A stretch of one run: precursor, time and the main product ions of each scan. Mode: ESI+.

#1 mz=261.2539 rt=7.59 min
95.088 0.18
109.100 1.00
111.120 0.51
125.129 0.26
135.122 0.30
137.137 0.38
149.139 0.36
151.145 0.43
165.168 0.49
177.169 0.28
205.175 0.28
205.195 0.80

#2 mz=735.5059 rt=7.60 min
115.077 0.92
115.109 0.67
117.096 0.79
133.085 0.53
173.157 1.00
335.260 0.61
348.215 0.54
407.288 0.67
463.352 0.54
494.304 0.55
538.920 0.54
672.441 0.56
731.571 0.80
733.500 0.83

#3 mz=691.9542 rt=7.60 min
133.078 0.46
177.114 1.00
191.135 0.69
195.121 0.50
205.142 0.52
247.159 0.51
289.153 0.43
307.190 0.57
371.200 0.49
493.346 0.57
651.392 0.51
652.209 0.41
681.469 0.59
690.438 0.40

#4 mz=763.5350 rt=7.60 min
185.120 0.45
203.153 0.29
219.155 0.43
230.120 0.37
244.095 0.33
476.343 0.44
480.216 0.34
490.459 0.35
551.654 0.38
650.913 0.45
667.417 0.31
672.965 0.40
689.488 0.31
761.536 1.00

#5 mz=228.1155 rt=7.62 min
186.950 0.68
204.975 0.58
205.994 1.00
210.824 0.70

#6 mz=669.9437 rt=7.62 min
115.075 0.38
127.149 0.36
177.118 0.36
189.145 0.33
353.218 0.36
421.246 0.40
464.272 0.34
466.270 0.45
556.429 0.35
606.162 0.33
630.305 0.35
667.456 0.35
667.976 1.00
668.402 0.35

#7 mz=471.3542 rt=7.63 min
121.103 0.85
228.118 0.98
240.786 0.93
246.044 0.90
285.175 0.85
317.114 0.69
349.191 0.89
371.776 0.73
449.205 0.86
450.243 0.79
451.371 0.72
455.168 0.69
458.231 0.71
469.334 1.00

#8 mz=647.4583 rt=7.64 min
87.046 0.74
89.057 0.75
221.138 0.96
231.845 0.67
289.156 0.67
310.225 0.71
371.255 0.68
376.725 0.72
377.211 0.86
421.252 0.68
452.071 0.68
567.290 0.71
569.517 1.00
618.152 0.83

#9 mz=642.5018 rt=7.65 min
98.071 0.83
166.094 0.77
177.127 0.76
185.188 0.72
238.148 0.55
258.256 1.00
342.192 0.55
343.220 0.62
371.248 0.56
373.216 0.78
419.126 0.60
481.246 0.64
491.323 0.55
625.483 0.92

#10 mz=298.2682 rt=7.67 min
75.043 0.04
95.085 0.04
109.101 0.06
125.132 0.10
239.234 0.50
257.247 1.00
258.255 0.18
275.260 0.20

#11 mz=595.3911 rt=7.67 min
89.062 0.76
133.086 0.98
177.118 0.84
188.098 1.00
203.135 0.63
254.139 0.85
257.242 0.81
314.320 0.69
317.200 0.68
377.206 0.70
421.240 0.68
515.392 0.61
581.462 0.62
593.425 0.63

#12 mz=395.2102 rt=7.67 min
84.085 0.51
172.988 0.36
184.200 0.37
205.017 0.44
227.073 0.43
239.116 0.43
255.047 0.36
284.326 0.55
312.169 0.45
313.166 1.00
331.181 0.80
354.288 0.53
359.274 0.46
372.207 0.98

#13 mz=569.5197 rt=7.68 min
89.060 1.00
117.090 0.47
133.085 0.66
141.164 0.89
199.128 0.66
253.048 0.62
269.722 0.56
290.206 0.46
338.930 0.52
427.863 0.58
461.285 0.74
483.247 0.44
507.715 0.46
567.632 0.69

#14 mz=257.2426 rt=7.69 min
103.072 0.39
126.091 1.00
215.918 0.97
226.871 0.67

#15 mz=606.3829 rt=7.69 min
143.106 0.21
258.172 0.25
306.155 0.19
320.179 0.24
358.161 0.25
401.977 0.23
431.194 0.18
487.287 0.21
502.348 0.20
573.869 0.20
596.995 0.22
603.442 1.00
603.908 0.33
604.437 0.57

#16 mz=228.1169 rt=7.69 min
103.074 0.10
117.096 0.08
183.175 0.06
201.186 1.00
202.184 0.07
212.922 0.09
219.189 0.06

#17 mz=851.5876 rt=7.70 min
206.138 0.74
278.934 0.66
355.066 0.71
479.268 0.59
505.338 0.77
529.273 0.77
552.297 0.75
562.382 0.64
563.866 0.77
646.294 0.60
782.815 0.72
807.982 1.00
847.645 0.84
849.649 0.88

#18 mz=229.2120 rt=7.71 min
161.098 0.05
163.149 0.14
193.160 0.04
200.971 0.07
201.184 1.00
202.187 0.06
212.162 0.07
215.118 0.07

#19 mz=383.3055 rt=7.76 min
98.979 0.29
128.104 0.24
264.203 0.19
307.037 0.20
337.144 0.17
338.341 1.00
340.164 0.20
340.199 0.16
341.186 0.27
352.293 0.22
357.165 0.19
358.202 0.16
380.438 0.20
381.428 0.24

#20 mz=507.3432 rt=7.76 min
89.060 1.00
90.062 0.36
133.084 0.40
164.025 0.38
287.201 0.36
298.170 0.29
309.182 0.35
333.184 0.45
377.119 0.29
430.124 0.30
441.329 0.40
453.218 0.32
463.278 0.30
505.812 0.30

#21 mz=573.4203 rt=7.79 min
89.047 0.73
89.058 0.89
103.072 0.61
148.047 0.64
207.207 0.54
283.167 0.59
341.043 0.60
343.324 0.59
374.247 0.72
474.310 0.75
556.335 1.00
556.832 0.85
571.361 0.78
571.450 0.59

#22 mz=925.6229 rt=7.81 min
321.924 0.04
677.973 0.11
789.983 0.10
791.007 0.04
922.014 1.00
923.018 0.26
923.650 0.13
924.016 0.09

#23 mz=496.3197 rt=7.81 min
85.066 0.11
89.062 0.06
110.098 0.10
185.189 0.08
298.344 0.11
378.915 0.08
387.238 0.05
416.976 0.06
453.821 0.07
463.357 0.06
475.399 0.05
476.786 0.08
494.362 0.08
494.563 1.00

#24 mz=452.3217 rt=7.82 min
98.983 0.59
161.117 0.57
175.101 0.53
177.112 0.61
186.113 0.48
234.150 1.00
254.143 0.68
257.247 0.43
269.289 0.49
368.346 0.56
415.358 0.65
441.314 0.86
442.314 0.59
442.810 0.66

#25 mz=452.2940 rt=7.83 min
133.087 0.17
147.104 0.08
191.178 0.06
300.929 0.11
337.080 0.08
354.306 0.11
358.975 0.09
376.195 0.07
399.798 0.10
413.740 0.06
441.804 0.11
442.311 0.08
449.288 0.07
452.300 1.00

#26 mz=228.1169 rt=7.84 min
209.167 0.05
211.118 0.15
228.121 1.00

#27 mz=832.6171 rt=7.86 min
133.083 1.00
175.118 0.53
178.114 0.57
385.273 0.50
425.268 0.57
576.283 0.65
582.038 0.52
707.960 0.61
739.038 0.49
757.917 0.56
786.339 0.49
788.850 0.56
828.538 0.51
829.235 0.51

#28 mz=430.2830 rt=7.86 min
96.089 0.26
97.092 0.22
109.096 0.22
163.147 0.24
179.138 0.26
191.180 0.41
193.194 0.24
198.874 0.20
199.129 0.29
219.214 0.21
409.293 0.20
409.371 0.38
410.382 0.28
428.404 1.00

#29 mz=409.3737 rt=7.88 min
109.100 0.63
174.136 0.54
179.180 0.47
189.169 0.64
191.181 0.46
205.201 1.00
216.927 0.55
217.191 0.85
228.124 0.49
243.204 0.54
271.234 0.50
343.200 0.49
361.108 0.57
375.821 0.42

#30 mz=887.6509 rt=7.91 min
101.099 0.23
160.140 0.18
173.155 1.00
175.139 0.21
189.149 0.15
231.193 0.87
232.181 0.18
249.198 0.20
289.240 0.28
291.212 0.18
386.197 0.16
720.253 0.29
775.909 0.18
843.028 0.16

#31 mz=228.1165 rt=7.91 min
80.958 0.53
118.970 0.49
156.985 1.00
157.948 0.52
158.954 0.61
186.958 0.70
196.082 0.64
198.987 0.76
204.076 0.26

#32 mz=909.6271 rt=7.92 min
117.092 0.41
263.019 0.59
356.063 0.39
459.906 0.45
595.690 0.38
603.314 0.44
667.025 0.55
677.481 0.48
743.008 0.55
867.402 0.36
905.705 0.48
906.719 1.00
907.530 0.45
907.640 0.73

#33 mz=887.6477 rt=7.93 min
115.111 0.32
117.088 0.13
159.138 0.10
173.154 1.00
174.157 0.09
175.128 0.15
180.994 0.08
231.199 0.59
289.240 0.19
347.267 0.15
529.272 0.08
612.402 0.08
649.135 0.08
843.990 0.10

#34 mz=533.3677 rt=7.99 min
99.080 0.12
284.330 0.33
287.790 0.11
308.159 0.10
335.223 0.12
350.289 0.10
408.762 0.10
429.285 0.14
447.262 0.17
448.277 0.12
470.960 0.12
489.821 0.10
530.406 1.00
531.409 0.23

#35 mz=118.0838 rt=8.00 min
98.966 0.34
114.959 1.00

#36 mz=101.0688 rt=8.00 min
100.074 0.14
100.507 0.16
101.007 0.10
101.072 1.00

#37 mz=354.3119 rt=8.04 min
97.049 0.13
111.061 0.14
111.121 0.08
131.086 0.09
147.084 0.14
231.222 0.08
253.288 0.15
313.297 0.30
314.290 0.08
331.301 1.00
332.301 0.23
332.372 0.10
333.308 0.11
350.308 0.08

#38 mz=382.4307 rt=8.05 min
214.254 1.00
254.825 0.37
265.253 0.30
307.218 0.30
324.338 0.42
380.426 0.35

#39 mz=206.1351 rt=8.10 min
76.073 0.37
80.948 0.28
103.071 0.21
152.110 0.53
163.101 0.37
178.138 0.52
188.128 1.00

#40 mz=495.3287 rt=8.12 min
89.060 0.53
113.132 0.47
115.070 0.64
133.083 1.00
173.147 0.44
232.145 0.58
309.279 0.48
312.105 0.40
314.237 0.40
377.216 0.45
378.780 0.50
477.843 0.55
481.252 0.61
481.277 0.58

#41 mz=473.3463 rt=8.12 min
115.110 0.29
117.091 1.00
138.110 0.20
142.892 0.21
175.131 0.43
177.114 0.18
187.115 0.21
195.126 0.24
233.177 0.42
267.137 0.19
307.214 0.20
349.269 0.21
415.266 0.20
471.371 0.27

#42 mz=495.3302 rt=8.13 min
90.975 0.05
147.105 0.06
155.175 0.07
173.150 0.06
215.085 0.04
228.115 0.04
282.804 0.04
349.260 0.07
371.277 0.04
385.371 0.06
439.351 0.05
454.970 0.06
475.461 0.06
495.336 1.00

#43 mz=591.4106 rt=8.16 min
101.098 0.61
140.065 0.49
167.104 0.53
185.135 0.61
197.111 0.51
213.106 0.49
280.997 0.44
283.035 0.54
372.241 0.43
393.047 0.58
433.308 0.43
461.468 0.45
588.448 0.71
589.460 1.00

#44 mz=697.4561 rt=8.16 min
89.061 0.29
111.119 0.41
133.087 1.00
159.112 0.36
166.094 0.31
177.109 0.38
197.225 0.39
318.199 0.31
341.333 0.39
421.239 0.31
507.274 0.32
664.436 0.28
694.956 0.48
695.457 0.42

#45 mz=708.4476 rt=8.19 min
144.077 0.78
199.095 0.66
215.165 0.58
304.224 0.54
444.269 0.54
575.919 1.00
587.419 0.56
664.446 0.67
665.435 0.87
665.483 0.70
665.931 0.55
705.011 0.58
705.993 0.50
706.493 0.68

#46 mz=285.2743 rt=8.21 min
97.067 0.44
103.075 0.44
111.117 0.57
117.094 1.00
125.097 0.55
126.100 0.37
158.014 0.36
215.116 0.42
216.888 0.30
228.114 0.38
228.200 0.29
233.211 0.34
240.230 0.43
267.287 0.32

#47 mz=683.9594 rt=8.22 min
99.057 0.54
133.091 0.49
159.141 0.43
175.126 0.51
177.117 0.59
200.983 0.45
206.135 0.51
305.152 0.49
353.285 0.67
354.291 1.00
620.391 0.45
642.407 0.51
642.913 0.65
682.444 0.43

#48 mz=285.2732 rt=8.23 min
83.084 0.35
85.067 0.34
85.104 1.00
89.057 0.30
103.076 0.41
118.092 0.33
135.116 0.28
145.121 0.30
213.186 0.26
229.216 0.34
235.891 0.44
243.242 0.31
244.142 0.32
261.892 0.30

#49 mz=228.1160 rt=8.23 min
125.057 0.47
163.946 1.00
180.969 0.88
183.065 0.42
210.108 0.50
226.112 0.43

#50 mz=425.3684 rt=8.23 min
109.108 1.00
124.120 0.58
163.141 0.46
169.033 0.50
173.012 0.47
183.015 0.43
193.193 0.56
208.212 0.59
219.213 0.82
228.129 0.46
231.176 0.66
271.206 0.53
342.215 0.46
355.799 0.43

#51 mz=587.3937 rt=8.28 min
89.060 0.13
117.090 0.33
133.088 1.00
143.088 0.19
144.076 0.24
177.114 0.21
221.142 0.19
253.284 0.20
276.153 0.14
297.313 0.24
333.188 0.33
377.218 0.28
385.368 0.17
421.243 0.33

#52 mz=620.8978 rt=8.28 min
89.059 0.96
98.983 0.67
133.088 1.00
251.267 0.58
290.139 0.56
308.060 0.57
393.972 0.60
411.318 0.71
477.993 0.62
524.330 0.66
555.853 0.63
576.393 0.54
576.889 0.67
618.878 0.58

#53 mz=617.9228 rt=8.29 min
243.228 0.90
254.286 0.63
299.181 0.67
300.874 1.00
342.768 0.65
385.364 0.59
446.724 0.84
475.025 0.53
483.276 0.61
491.427 0.59
516.355 0.55
577.418 0.66
584.919 0.66
587.395 0.66

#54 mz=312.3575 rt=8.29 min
122.033 1.00
127.144 0.82
257.236 0.56
310.341 0.51

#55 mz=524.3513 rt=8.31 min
89.062 0.16
107.967 0.16
115.112 0.54
133.085 0.29
136.107 0.16
144.075 0.22
157.102 0.16
175.097 0.18
175.128 0.15
232.127 0.17
243.124 0.24
270.314 0.18
421.236 0.22
522.595 1.00

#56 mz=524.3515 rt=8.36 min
81.032 0.11
85.101 0.11
89.058 0.10
90.110 0.12
97.062 0.10
115.113 0.23
124.087 0.12
173.153 0.20
177.111 0.16
199.208 0.14
243.179 0.21
377.224 0.11
461.269 0.10
522.597 1.00

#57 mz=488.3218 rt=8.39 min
101.060 0.80
134.088 0.64
155.068 0.62
206.989 0.75
214.140 0.72
241.166 0.90
243.153 0.83
352.710 1.00
405.073 0.60
414.301 0.53
437.231 0.87
445.918 0.73
470.159 0.63
486.356 0.57

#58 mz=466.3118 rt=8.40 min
85.103 0.71
89.059 0.90
133.086 1.00
146.082 0.44
162.115 0.37
177.113 0.98
189.106 0.42
287.173 0.35
299.074 0.39
305.167 0.41
415.248 0.59
437.237 0.35
455.346 0.42
455.818 0.45

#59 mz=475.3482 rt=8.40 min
85.105 0.44
89.057 0.33
99.132 0.57
151.100 0.45
183.060 0.32
206.148 0.35
210.115 0.41
253.283 0.37
265.180 0.40
354.985 0.32
366.372 0.34
404.744 0.31
473.300 1.00
473.369 0.56

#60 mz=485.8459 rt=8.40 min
135.115 0.66
148.073 0.46
211.115 0.46
212.999 0.36
228.121 1.00
328.803 0.53
347.165 0.43
351.195 0.56
360.324 0.47
362.232 0.64
385.364 0.49
477.829 0.81
481.256 0.72
482.987 0.47

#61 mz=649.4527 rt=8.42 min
101.061 0.05
161.118 0.04
260.188 0.05
271.146 0.04
296.328 0.04
413.903 0.06
452.743 0.05
494.301 0.04
548.612 0.06
563.365 0.06
602.393 0.04
624.823 0.05
647.453 0.12
649.461 1.00

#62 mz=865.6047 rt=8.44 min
133.087 0.80
253.216 0.56
327.162 0.57
413.268 1.00
475.437 0.87
561.324 0.50
562.568 0.51
614.794 0.68
659.948 0.62
778.553 0.85
785.526 0.84
844.656 0.50
861.717 0.56
863.576 0.53

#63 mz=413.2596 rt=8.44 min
80.964 0.18
95.084 0.20
188.164 0.15
189.012 0.29
218.954 0.19
221.149 0.16
247.246 0.21
301.104 0.14
301.141 1.00
303.159 0.18
312.789 0.15
332.181 0.12
391.307 0.13
403.049 0.17

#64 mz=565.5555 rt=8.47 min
192.124 0.06
228.117 0.04
281.299 0.13
282.279 0.81
283.283 0.20
299.305 0.21
308.234 0.05
309.327 0.25
310.185 0.05
310.311 1.00
310.384 0.04
311.316 0.17
327.336 0.16
562.638 0.05

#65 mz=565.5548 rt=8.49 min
281.298 0.15
282.279 1.00
283.288 0.06
299.310 0.11
300.310 0.07
309.327 0.08
310.312 0.54
311.315 0.13
327.340 0.11
328.335 0.07

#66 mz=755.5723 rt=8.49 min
105.081 0.93
152.060 1.00
175.130 0.76
327.827 0.88
378.974 0.57
384.779 0.78
401.923 0.58
438.978 0.73
503.317 0.82
558.999 0.88
587.377 0.66
612.419 0.74
746.502 0.60
753.551 0.62

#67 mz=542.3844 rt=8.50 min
81.030 0.57
101.093 0.27
115.111 0.98
117.091 0.89
117.122 0.17
173.153 1.00
214.151 0.36
231.198 0.42
233.176 0.38
243.172 0.37
289.238 0.23
371.239 0.18
429.281 0.19
463.400 0.26

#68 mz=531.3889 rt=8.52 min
115.073 0.25
115.111 0.46
117.091 0.94
165.091 0.12
173.159 0.12
175.132 1.00
215.161 0.13
231.164 0.13
233.172 0.45
246.109 0.10
291.216 0.18
451.123 0.11
479.370 0.12
528.029 0.11

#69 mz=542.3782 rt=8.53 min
81.031 0.67
101.098 0.41
115.111 0.92
117.091 0.44
173.151 1.00
214.155 0.51
231.198 0.41
289.237 0.51
311.220 0.27
347.280 0.25
371.246 0.26
387.271 0.51
429.272 0.37
485.340 0.54

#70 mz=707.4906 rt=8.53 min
168.152 0.48
388.237 0.53
421.300 0.53
445.282 0.52
490.663 0.53
500.367 0.48
587.520 0.48
607.393 0.50
621.406 0.83
645.500 0.72
704.534 0.66
704.563 0.62
705.474 1.00
705.510 0.66

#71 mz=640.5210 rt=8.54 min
99.082 0.29
133.084 0.34
137.028 0.17
163.908 0.18
169.200 0.29
177.111 0.46
301.795 0.18
304.798 0.27
353.283 0.17
359.901 0.17
371.234 0.33
475.191 0.22
512.376 0.18
623.515 1.00

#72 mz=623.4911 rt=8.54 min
89.060 0.63
133.087 0.88
177.111 0.89
206.155 0.38
228.120 0.65
283.169 0.36
351.953 0.38
353.222 0.43
385.368 1.00
429.406 0.37
471.227 0.42
553.380 0.43
609.423 0.50
621.439 0.45

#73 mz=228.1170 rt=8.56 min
116.952 0.83
192.179 1.00
209.168 0.61

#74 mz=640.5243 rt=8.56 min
211.129 0.18
241.931 0.32
316.190 0.16
343.767 0.15
353.229 0.17
361.220 0.18
385.371 0.18
474.910 0.15
481.269 0.19
553.387 0.16
579.503 0.19
580.483 0.15
595.831 0.16
640.532 1.00

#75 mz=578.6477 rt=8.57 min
134.104 0.57
147.054 0.33
175.131 0.52
177.115 0.35
299.346 0.41
301.150 0.33
309.053 0.36
326.380 0.36
327.196 0.76
341.340 1.00
375.288 0.39
535.462 0.49
575.466 0.39
576.506 0.35

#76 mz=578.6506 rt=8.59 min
133.086 0.05
139.012 0.03
227.982 0.03
289.933 0.03
298.362 0.04
327.377 0.04
357.993 0.03
388.027 0.03
459.287 0.03
492.719 0.03
535.459 0.03
572.413 0.03
575.499 0.03
578.659 1.00

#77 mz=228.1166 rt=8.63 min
96.949 0.08
114.090 0.07
145.957 0.07
157.948 0.06
186.194 0.06
211.130 0.12
228.118 1.00

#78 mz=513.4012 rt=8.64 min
121.020 0.56
185.019 0.37
228.123 1.00
229.799 0.40
284.817 0.38
305.829 0.78
314.838 0.43
323.041 0.50
362.751 0.42
389.240 0.46
426.797 0.62
471.794 0.42
489.789 0.35
511.387 0.49

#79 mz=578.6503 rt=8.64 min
190.906 0.45
205.141 0.59
228.121 1.00
278.217 0.59
297.944 0.61
298.344 0.81
310.309 0.57
326.384 0.68
327.207 0.67
344.127 0.45
429.279 0.66
435.245 0.47
520.210 0.81
576.648 0.64

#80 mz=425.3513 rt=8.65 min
151.037 0.20
196.860 0.50
228.123 0.77
231.919 0.74
382.960 0.34
386.434 0.25
407.344 1.00
423.111 0.40

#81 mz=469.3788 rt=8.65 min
97.099 0.11
101.063 0.18
190.021 0.10
190.893 0.10
269.071 0.08
288.255 0.14
298.913 0.08
303.813 0.12
338.204 0.08
356.217 0.08
379.165 0.05
393.139 0.13
432.385 0.08
469.386 1.00

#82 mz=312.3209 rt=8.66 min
213.134 0.73
239.242 0.44
254.978 0.89
294.236 0.83
297.205 0.22
310.060 1.00

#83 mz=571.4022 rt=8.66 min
81.027 0.21
115.110 0.76
173.159 1.00
175.138 0.48
185.132 0.17
214.151 0.30
228.126 0.23
231.194 0.70
233.173 0.44
243.177 0.18
347.280 0.19
430.284 0.24
485.338 0.18
544.391 0.17

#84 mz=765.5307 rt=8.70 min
118.093 0.39
173.155 0.55
175.131 0.54
233.169 0.40
233.188 0.41
259.109 0.39
261.222 0.41
299.171 0.38
641.441 0.47
649.454 0.57
664.559 0.37
679.440 0.87
762.593 1.00
763.540 0.76

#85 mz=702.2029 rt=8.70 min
223.062 0.32
266.998 0.28
281.051 0.32
282.051 0.16
297.086 0.15
300.067 0.14
341.018 0.14
355.068 0.72
357.071 0.18
371.098 1.00
372.100 0.31
373.103 0.16
429.084 0.26
445.113 0.29

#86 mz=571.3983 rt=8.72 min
81.031 0.41
115.112 1.00
117.090 0.59
173.153 0.82
174.157 0.12
185.134 0.16
214.154 0.30
228.124 0.16
231.193 0.24
233.173 0.22
347.281 0.16
369.257 0.17
387.276 0.15
429.275 0.13

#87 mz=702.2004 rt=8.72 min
103.080 0.22
223.064 0.32
285.011 0.22
297.083 0.29
299.062 0.29
341.021 0.27
356.070 0.32
357.074 0.22
359.031 0.22
371.101 1.00
372.100 0.43
429.087 0.49
445.125 0.71
446.126 0.24

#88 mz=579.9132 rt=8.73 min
115.113 1.00
117.095 0.52
157.122 0.33
173.154 0.69
214.156 0.26
228.119 0.24
233.174 0.26
243.173 0.41
289.235 0.48
298.346 0.83
382.994 0.29
429.276 0.25
452.118 0.26
571.400 0.29

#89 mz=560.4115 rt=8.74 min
115.083 0.16
115.111 0.63
117.094 1.00
173.151 0.90
175.131 0.51
176.136 0.16
228.119 0.36
233.174 0.46
251.188 0.16
291.214 0.18
348.282 0.21
349.255 0.19
425.312 0.19
434.108 0.16

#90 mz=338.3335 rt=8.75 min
109.101 0.38
112.080 0.63
114.011 0.63
121.101 0.34
167.140 0.50
182.162 0.44
199.055 0.34
212.219 0.50
221.222 0.50
258.856 0.36
296.328 1.00
303.307 0.58
321.311 0.56

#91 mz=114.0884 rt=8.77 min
96.895 0.22
100.008 0.28
114.092 1.00

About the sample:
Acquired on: maXis
Preparation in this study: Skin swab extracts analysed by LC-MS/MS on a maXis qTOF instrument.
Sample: run type: pooled QC
Dataset: skin swabs
Keywords: skin swabs, lesions
